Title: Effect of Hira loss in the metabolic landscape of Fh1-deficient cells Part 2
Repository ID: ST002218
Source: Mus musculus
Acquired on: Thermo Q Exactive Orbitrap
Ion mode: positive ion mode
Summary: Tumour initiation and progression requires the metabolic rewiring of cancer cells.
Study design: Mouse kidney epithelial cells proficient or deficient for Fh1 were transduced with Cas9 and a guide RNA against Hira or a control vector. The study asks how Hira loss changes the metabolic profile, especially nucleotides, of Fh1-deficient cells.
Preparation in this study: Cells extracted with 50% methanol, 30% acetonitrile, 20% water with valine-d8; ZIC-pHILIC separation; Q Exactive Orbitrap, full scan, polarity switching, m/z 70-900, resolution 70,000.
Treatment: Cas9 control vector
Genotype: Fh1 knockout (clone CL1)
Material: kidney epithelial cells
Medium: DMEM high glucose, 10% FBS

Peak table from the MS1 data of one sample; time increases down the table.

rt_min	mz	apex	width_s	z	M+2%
14.26	320.243	1.2e5	86	-	-
14.26	176.989	1.2e5	249	-	-
14.28	384.967	1.2e5	54	-	-
14.30	835.416	1.5e5	6	-	-
14.32	98.984	8.0e5	32	-	-
14.32	793.596	2.7e5	15	-	-
14.32	715.226	1.7e5	14	-	-
14.32	810.055	1.4e5	20	-	-
14.34	793.543	2.9e5	11	-	-
14.34	831.196	2.2e5	23	-	-
14.34	830.779	1.9e5	18	-	-
14.34	835.203	1.6e5	11	-	-
14.34	617.697	1.2e5	24	-	-
14.36	755.755	1.4e5	16	-	-
14.38	250.038	8.7e5	11	-	-
14.38	133.097	6.5e5	19	-	-
14.38	625.005	2.9e5	11	-	-
14.40	603.023	1.1e6	11	1	-
14.40	405.009	1.1e6	9	1	-
14.40	255.097	8.5e5	18	1	-
14.40	98.984	8.0e5	5	-	-
14.40	422.036	5.3e5	9	-	-
14.40	581.041	5.2e5	9	1	-
14.40	116.071	4.8e5	21	-	-
14.40	186.124	3.5e5	15	-	-
14.40	212.078	1.6e5	25	-	-
14.40	755.710	1.4e5	8	-	-
14.40	115.087	1.3e5	18	-	-
14.40	367.080	1.3e5	8	-	-
14.43	212.105	4.1e5	34	-	-
14.47	98.984	7.4e5	5	-	-
14.47	341.003	1.8e5	53	-	-
14.47	793.445	1.4e5	16	-	-
14.49	144.102	8.2e5	13	1	-
14.49	881.661	1.6e5	13	-	-
14.49	835.364	1.4e5	18	-	-
14.49	506.296	1.2e5	82	-	-
14.51	188.139	1.5e6	11	1	-
14.51	372.216	2.1e5	13	-	-
14.51	755.853	1.8e5	14	-	-
14.51	189.135	1.5e5	13	-	-
14.51	835.468	1.2e5	13	-	-
14.53	362.985	1.6e5	54	-	-
14.55	440.097	2.3e5	10	-	-
14.55	835.257	1.5e5	19	-	-
14.61	322.993	1.5e5	60	-	-
14.66	523.998	1.1e6	34	-	-
14.68	455.081	1.3e6	9	1	-
14.68	216.632	6.3e5	13	2	-
14.68	545.981	2.3e5	34	-	-
14.68	793.498	1.5e5	14	-	-
14.70	477.063	2.6e5	10	-	-
14.70	432.257	1.7e5	14	-	-
14.70	553.058	1.3e5	10	-	-
14.72	212.125	1.8e5	15	-	-
14.72	793.644	1.7e5	11	-	-
14.72	525.001	1.5e5	37	-	-
14.76	104.107	2.9e5	6	-	-
14.76	881.495	2.1e5	4	-	-
14.78	132.077	5.7e5	5	-	-
14.78	258.110	3.5e5	4	-	-
14.81	342.202	2.1e5	91	-	-
14.83	793.546	2.0e5	13	-	-
14.87	98.984	7.9e5	29	-	-
14.93	212.127	1.7e5	15	-	-
14.93	212.066	1.7e5	23	-	-
14.97	262.907	2.6e5	42	-	-
14.97	203.007	1.7e5	63	-	-
15.02	164.930	1.8e5	46	-	-
15.02	714.474	1.5e5	6	-	-
15.04	98.984	7.3e5	5	-	-
15.04	325.161	1.3e5	13	-	-
15.08	831.279	1.8e5	23	-	-
15.10	721.450	1.3e5	14	-	-
15.10	261.121	1.3e5	56	-	-
15.12	146.165	9.9e5	8	-	-
15.14	315.158	8.3e5	72	-	-
15.14	831.114	2.5e5	10	-	-
15.14	73.065	1.7e5	377	-	-
15.14	252.003	1.2e5	258	-	-
15.16	270.148	2.4e5	94	-	-
15.16	831.195	2.3e5	18	-	-
15.16	779.610	2.3e5	13	-	-
15.19	382.200	2.2e5	37	-	-
15.21	831.030	3.2e5	14	-	-
15.21	188.139	2.3e5	14	-	-
15.21	212.180	2.2e5	32	-	-
15.21	147.162	1.9e5	13	-	-
15.21	147.106	1.6e5	10	-	-
15.21	425.178	1.5e5	16	-	-
15.21	714.893	1.4e5	13	-	-
15.21	130.159	1.3e5	110	-	-
15.21	405.172	1.2e5	19	-	-
15.23	212.064	2.5e5	9	-	-
15.23	112.112	2.4e5	15	-	-
15.23	618.198	2.0e5	20	-	-
15.25	169.095	1.3e6	16	-	-
15.25	98.984	8.8e5	11	-	-
15.25	84.081	7.0e5	13	-	-
15.25	340.190	5.6e5	14	1	-
15.25	293.218	3.9e5	9	-	-
15.25	617.948	3.6e5	5	-	-
15.25	212.081	3.1e5	24	-	-
15.25	357.253	2.3e5	14	-	-
15.25	212.009	2.0e5	8	-	-
15.25	230.635	1.3e5	10	-	-
15.25	115.075	1.3e5	347	-	-
15.25	267.059	1.3e5	16	-	-
15.25	112.076	1.3e5	19	-	-
15.25	101.107	1.3e5	15	-	-
15.27	129.102	9.9e5	11	-	-
15.27	129.139	7.2e5	16	-	-
15.27	212.106	6.4e5	32	-	-
15.27	212.103	4.3e5	16	-	-
15.27	191.077	4.0e5	16	-	-
15.27	212.118	3.0e5	28	-	-
15.27	128.071	2.8e5	27	-	-
15.27	136.112	2.5e5	373	-	-
15.27	191.103	1.3e5	10	-	-
15.29	289.053	3.4e5	18	-	-
15.29	203.223	2.6e5	13	-	-
15.29	212.109	2.5e5	30	-	-
15.29	147.118	2.3e5	13	-	-
15.29	212.128	1.9e5	21	-	-
15.29	509.090	1.4e5	15	-	-
15.29	218.186	1.3e5	6	-	-
15.29	267.071	1.2e5	14	-	-
15.29	511.154	1.2e5	10	-	-
15.29	147.121	1.2e5	8	-	-
15.31	400.244	5.2e5	320	-	-
15.31	617.822	2.7e5	10	2	-
15.31	399.144	2.5e5	25	-	-
15.31	212.011	1.8e5	48	-	-
15.31	569.288	1.3e5	10	-	-
15.31	130.081	1.2e5	10	-	-
15.33	387.030	2.0e5	20	-	-
15.33	212.075	1.2e5	29	-	-
15.35	445.164	3.0e5	30	-	-
15.35	763.400	1.7e5	14	-	-
15.35	212.059	1.2e5	23	-	-
15.38	98.984	8.2e5	11	-	-
15.42	236.073	1.7e5	39	-	-
15.42	212.133	1.2e5	10	-	-
15.44	244.140	2.7e5	14	-	-
15.44	212.064	2.0e5	19	-	-
15.44	150.112	1.9e5	27	-	-
15.46	767.257	1.2e5	19	-	-
15.48	252.163	5.5e5	14	-	-
15.48	212.177	1.4e5	13	-	-
15.52	109.076	1.2e5	148	-	-
15.57	157.170	5.4e5	234	-	-
15.57	252.665	1.7e5	11	-	-
15.59	212.118	2.6e5	32	-	-
15.59	175.140	1.7e5	9	-	-
15.59	714.892	1.6e5	11	-	-
15.61	98.984	8.7e5	20	-	-
15.61	175.109	6.7e5	15	-	-
15.61	175.107	2.2e5	19	-	-
15.61	831.364	2.1e5	14	-	-
15.61	714.644	1.8e5	8	-	-
15.61	597.294	1.7e5	16	-	-
15.61	175.104	1.3e5	8	-	-
15.61	116.107	1.3e5	145	-	-
15.63	116.071	4.2e5	20	-	-
15.63	391.284	2.8e5	382	-	-
15.63	112.112	2.4e5	14	-	-
15.63	254.994	1.6e5	290	-	-
15.63	157.108	1.4e5	16	-	-
15.63	767.099	1.3e5	11	-	-
15.65	295.078	3.0e5	14	-	-
15.65	212.127	1.9e5	10	-	-
15.65	767.179	1.5e5	10	-	-
15.65	70.064	1.4e5	16	-	-
15.65	251.175	1.2e5	92	-	-
15.67	130.098	6.8e5	16	-	-
15.67	158.092	6.7e5	15	-	-
15.67	349.230	2.7e5	10	-	-
15.67	709.160	1.9e5	13	-	-
15.67	203.223	1.8e5	11	-	-
15.69	197.101	1.0e6	14	-	-
15.69	175.113	8.6e5	13	-	-
15.69	129.139	6.2e5	15	-	-
15.69	368.196	4.7e5	15	-	-
15.69	317.059	2.6e5	14	-	-
15.69	219.082	2.2e5	14	-	-
15.69	158.165	1.3e5	21	-	-
15.71	175.127	7.0e5	15	-	-
15.71	831.110	2.9e5	10	-	-
15.71	215.023	1.9e5	369	-	-
15.71	714.809	1.7e5	14	-	-
15.71	708.803	1.5e5	5	-	-
15.71	112.087	1.3e5	58	-	-
15.71	826.852	1.2e5	15	-	-
15.73	618.198	2.5e5	15	-	-
15.73	127.098	2.3e5	14	-	-
15.73	708.872	2.0e5	14	-	-
15.73	705.939	1.7e5	14	-	-
15.73	259.154	1.2e5	47	-	-
15.75	830.945	2.0e5	19	-	-
15.75	152.128	1.7e5	134	-	-
15.80	763.247	1.4e5	16	-	-
15.82	212.179	1.5e5	42	-	-
15.82	763.555	1.5e5	8	-	-
15.82	167.107	1.2e5	130	-	-
15.84	830.861	1.4e5	23	3	-
15.86	400.223	1.4e5	13	-	-
15.88	661.748	2.6e5	5	-	-
15.90	763.401	2.0e5	22	-	-
15.90	617.822	1.6e5	11	-	-
15.97	103.131	1.7e5	362	-	-
15.97	706.082	1.4e5	22	-	-
15.99	354.035	1.5e5	112	-	-
16.01	275.258	1.2e5	127	-	-
16.03	132.077	1.2e5	32	-	-
16.05	709.016	1.6e5	18	-	-
16.05	212.061	1.2e5	34	-	-
16.07	763.479	1.9e5	14	-	-
16.07	212.118	1.8e5	8	-	-
16.11	98.984	8.5e5	22	-	-
16.14	831.197	2.1e5	6	-	-
16.16	203.007	1.8e5	116	-	-
16.16	708.801	1.3e5	20	-	-
16.16	706.226	1.2e5	9	-	-
16.16	183.975	1.2e5	110	-	-
16.18	709.087	1.7e5	19	-	-
16.20	826.850	1.6e5	22	-	-
16.20	661.680	1.2e5	14	-	-
16.22	164.067	3.5e5	144	-	-
16.24	276.196	7.2e5	328	-	-
16.24	172.097	1.8e5	328	-	-
16.26	98.984	1.0e6	8	-	-
16.26	212.106	4.1e5	106	-	-
16.26	218.186	3.0e5	55	-	-
16.26	708.944	2.0e5	11	-	-
16.26	177.112	1.4e5	131	-	-
16.33	212.118	2.2e5	41	-	-
16.35	95.060	2.1e5	319	-	-
16.39	827.018	1.5e5	5	-	-
16.43	262.907	2.8e5	112	-	-
16.43	158.081	1.8e5	206	-	-
16.43	708.872	1.6e5	46	-	-
16.43	763.324	1.5e5	42	-	-
16.45	288.225	2.8e5	202	-	-
16.45	190.050	1.3e5	150	-	-
16.47	709.015	1.7e5	8	-	-
16.47	708.802	1.4e5	11	-	-
16.52	763.245	1.3e5	15	-	-
16.58	830.862	1.6e5	14	-	-
16.60	212.081	2.2e5	14	-	-
16.67	831.196	1.5e5	50	-	-
16.71	256.165	1.6e5	114	-	-
16.73	618.073	1.7e5	22	-	-
16.75	763.479	1.9e5	6	-	-
16.77	111.067	1.9e5	122	-	-
16.77	826.933	1.3e5	10	-	-
16.82	708.728	2.0e5	5	-	-
16.82	708.800	1.4e5	14	-	-
16.82	212.011	1.3e5	84	-	-
16.84	98.984	8.7e5	41	-	-
16.84	200.172	3.1e5	278	-	-
16.86	212.087	4.5e5	98	-	-
16.86	212.109	2.1e5	112	-	-
16.88	708.945	1.2e5	24	-	-
16.90	831.029	2.3e5	6	-	-
16.92	287.149	2.0e5	139	-	-
16.92	223.096	1.3e5	121	-	-
16.94	212.118	1.6e5	9	-	-
16.99	275.103	1.2e5	106	-	-
17.03	212.118	1.8e5	5	-	-
17.05	100.039	1.3e5	203	-	-
17.09	305.159	1.5e5	317	-	-
17.09	617.948	1.3e5	18	-	-
17.11	114.091	1.3e6	42	-	-
17.11	98.984	8.8e5	11	-	-
17.11	142.948	6.8e5	117	-	-
17.11	123.040	4.6e5	210	-	-
17.14	146.081	1.4e5	119	-	-
17.14	212.078	1.4e5	11	-	-
17.14	618.072	1.2e5	17	-	-
17.16	347.170	3.3e5	322	-	-
17.18	346.031	3.7e5	306	-	-
17.18	183.102	1.3e5	320	-	-
17.20	98.984	8.9e5	6	-	-
17.20	88.076	7.1e5	126	-	-
17.20	212.062	1.6e5	9	-	-
17.22	212.125	1.3e5	12	-	-
17.26	212.077	1.5e5	19	-	-
17.26	763.246	1.2e5	9	-	-
17.31	247.227	1.3e5	121	-	-
17.31	830.861	1.2e5	20	3	-
17.35	212.112	1.5e5	35	-	-
17.39	98.984	8.5e5	10	-	-
17.39	344.034	3.7e5	286	-	-
17.39	216.066	2.2e5	111	-	-
17.39	236.113	1.5e5	111	-	-
17.41	250.051	5.2e5	101	-	-
17.41	332.999	4.7e5	335	-	-
17.41	217.107	3.7e5	334	-	-
17.41	137.071	3.0e5	5	-	-
17.41	132.077	2.5e5	8	-	-
17.41	168.069	2.4e5	5	-	-
17.41	212.078	1.2e5	17	-	-
17.41	212.179	1.2e5	26	-	-
17.43	149.023	5.7e5	382	-	-
17.43	279.159	4.2e5	382	-	-
17.48	212.081	2.1e5	61	-	-
17.48	143.040	1.9e5	110	-	-
17.48	212.064	1.7e5	14	-	-
17.50	332.005	4.1e5	329	-	-
17.52	98.984	8.9e5	11	-	-
17.52	277.199	1.6e5	241	-	-
17.54	241.154	5.4e5	324	-	-
17.54	177.054	2.0e5	200	-	-
17.56	79.021	1.4e6	389	-	-
17.56	180.159	2.1e5	168	-	-
17.56	462.146	1.9e5	143	-	-
17.56	212.118	1.7e5	38	-	-
17.56	252.188	1.3e5	210	-	-
17.58	252.997	8.9e5	389	-	-
17.60	164.930	7.1e5	36	-	-
17.60	284.889	1.7e5	47	-	-
17.60	140.971	1.5e5	51	-	-
17.60	186.944	1.4e5	19	-	-
17.60	144.927	1.4e5	24	-	-
17.60	306.870	1.3e5	8	-	-
17.63	226.904	5.0e5	6	-	-
17.63	186.912	4.0e5	8	-	-
17.63	204.922	1.6e5	9	-	-
17.63	180.964	1.4e5	8	-	-
17.63	226.936	1.3e5	9	-	-
17.63	202.922	1.2e5	22	-	-
17.65	266.897	2.6e5	6	-	-
17.65	348.028	1.3e5	151	-	-
17.65	460.841	1.2e5	4	-	-
17.69	203.223	3.3e5	47	-	-
17.69	72.081	2.7e5	20	-	-
17.69	89.107	2.5e5	19	-	-
17.69	261.121	2.3e5	15	-	-
17.69	425.214	2.1e5	116	-	-
17.69	405.199	1.6e5	19	-	-
17.71	163.133	1.3e6	514	-	-
17.71	98.984	7.7e5	12	-	-
17.71	253.180	1.7e5	234	-	-
17.71	243.120	1.4e5	12	-	-
17.71	201.110	1.2e5	8	-	-
17.75	273.167	4.3e5	31	-	-
17.75	213.110	2.0e5	24	-	-
17.75	296.051	2.0e5	19	-	-
17.75	173.078	1.6e5	19	-	-
17.77	102.128	1.5e6	17	-	-
17.77	128.946	1.2e6	17	-	-
17.77	128.967	8.6e5	14	-	-
17.77	166.975	4.7e5	21	-	-
17.77	236.073	3.3e5	115	-	-
17.77	168.938	2.9e5	6	-	-
17.77	256.059	2.8e5	10	-	-
17.77	84.081	1.4e5	22	-	-
17.79	252.025	3.3e5	12	-	-
17.79	253.059	2.7e5	6	-	-
17.81	234.908	8.2e5	19	-	-
17.81	128.944	7.8e5	14	-	-
17.81	250.949	3.4e5	15	-	-
17.81	128.933	3.3e5	19	-	-
17.81	896.287	2.9e5	5	-	-
17.81	142.967	2.5e5	14	-	-
17.81	802.816	2.3e5	10	-	-
17.81	332.868	2.1e5	7	-	-
17.81	214.029	1.3e5	5	-	-
17.83	128.913	1.2e6	6	-	-
17.83	169.949	9.8e5	19	-	-
17.83	209.973	7.3e5	17	-	-
17.83	593.832	6.2e5	12	-	-
17.83	729.792	4.8e5	11	-	-
17.83	128.973	3.9e5	11	-	-
17.83	759.322	3.1e5	12	-	-
17.83	696.851	2.9e5	15	-	-
17.83	310.207	2.8e5	15	-	-
17.83	254.933	2.5e5	10	-	-
17.83	824.798	1.8e5	12	-	-
17.86	442.901	1.5e6	16	-	-
17.86	128.969	1.1e6	14	-	-
17.86	465.886	9.5e5	14	-	-
17.86	234.930	8.3e5	17	-	-
17.86	215.125	7.1e5	28	-	-
17.86	128.935	6.3e5	14	-	-
17.86	705.838	6.3e5	12	-	-
17.86	274.926	6.0e5	13	-	-
17.86	634.820	5.7e5	10	-	-
17.86	466.887	5.5e5	16	-	-
17.86	831.812	4.2e5	12	-	-
17.86	740.783	3.5e5	9	-	-
17.86	644.340	3.4e5	7	-	-
17.86	781.304	3.1e5	9	-	-
17.86	234.820	2.9e5	15	-	-
17.86	848.720	2.8e5	15	-	-
17.86	292.921	2.6e5	14	-	-
17.86	186.957	2.6e5	14	-	-
17.86	248.931	2.3e5	17	-	-
17.86	168.886	1.2e5	16	-	-
17.88	804.758	1.5e6	15	-	-
